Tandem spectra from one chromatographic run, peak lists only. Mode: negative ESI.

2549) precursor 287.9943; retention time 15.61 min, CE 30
- 59.0137 | 100
- 61.9883 | 6
- 72.9791 | 3
- 158.9392 | 6
- 203.9729 | 8
- 227.9738 | 8
- 229.9897 | 2
- 287.9951 | 3

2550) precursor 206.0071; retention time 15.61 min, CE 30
- 61.9883 | 100
- 97.0295 | 3

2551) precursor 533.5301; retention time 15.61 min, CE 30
- 97.0325 | 3
- 359.0987 | 4
- 376.0245 | 4
- 376.8826 | 3
- 519.6901 | 4
- 533.5303 | 100

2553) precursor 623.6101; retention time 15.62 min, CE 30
- 59.0137 | 100
- 97.0309 | 22
- 107.1458 | 9
- 184.9549 | 16
- 189.2267 | 13
- 232.9755 | 39
- 244.9764 | 28
- 317.3253 | 11
- 459.4717 | 12

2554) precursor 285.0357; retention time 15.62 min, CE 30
- 52.9321 | 2
- 59.0138 | 13
- 103.9056 | 2
- 110.0373 | 2
- 120.9449 | 2
- 121.0295 | 100
- 133.9254 | 2
- 141.0167 | 4
- 182.9794 | 4
- 203.0331 | 29
- 215.2435 | 3

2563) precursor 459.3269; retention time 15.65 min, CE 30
- 51.0385 | 5
- 51.8948 | 3
- 97.0321 | 4
- 270.0859 | 3
- 459.3274 | 100

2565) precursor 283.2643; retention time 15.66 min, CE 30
- 72.0258 | 1
- 283.2644 | 100

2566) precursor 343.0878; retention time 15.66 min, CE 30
- 59.0137 | 100
- 71.9288 | 14
- 81.9754 | 2
- 97.0276 | 4
- 97.0331 | 3
- 178.9881 | 4
- 199.0089 | 3
- 241.0199 | 6
- 241.0561 | 26
- 283.2645 | 5

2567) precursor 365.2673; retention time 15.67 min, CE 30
- 59.0137 | 12
- 61.9884 | 2
- 97.0310 | 3
- 178.1866 | 2
- 255.2344 | 4
- 283.2645 | 100
- 365.2680 | 20

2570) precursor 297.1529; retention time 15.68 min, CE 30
- 59.0135 | 1
- 97.0256 | 1
- 97.0311 | 6
- 118.9370 | 1
- 140.9936 | 1
- 183.0125 | 4
- 201.0543 | 2
- 247.0656 | 2
- 297.1532 | 100

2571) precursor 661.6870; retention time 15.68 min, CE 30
- 50.0163 | 6
- 61.9906 | 5
- 97.0304 | 8
- 188.8921 | 6
- 209.9351 | 6
- 429.4217 | 6
- 661.6871 | 100

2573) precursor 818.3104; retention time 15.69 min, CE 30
- 59.0137 | 100
- 60.8866 | 2
- 72.0412 | 18
- 97.0317 | 6
- 149.8120 | 3
- 154.8885 | 3
- 229.9222 | 3
- 253.2185 | 3
- 255.2336 | 11
- 281.2489 | 26
- 312.2891 | 3
- 430.4977 | 3
- 458.7663 | 3
- 580.8940 | 3
- 744.5562 | 8

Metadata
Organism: Mus musculus
MS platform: Thermo Q Exactive Plus Orbitrap
Preparation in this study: Cell pellets extracted with methyl-tert-butyl ether in HCl/methanol with SPLASH lipid standards; organic phase dried. Reversed-phase C18 LC (Vanquish Horizon), Q Exactive Plus, positive and negative modes, ddMS2.
Run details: material: Neuro2A cells; strain: N2A Piezo1 knockout cell line; method: negative ionization, reversed phase lipidomics; time: 48 hours after transfection; chromatography: Reversed phase; Agilent InfinityLab Poroshell 120 EC-C18 (100 x 3mm,2.7um)
Data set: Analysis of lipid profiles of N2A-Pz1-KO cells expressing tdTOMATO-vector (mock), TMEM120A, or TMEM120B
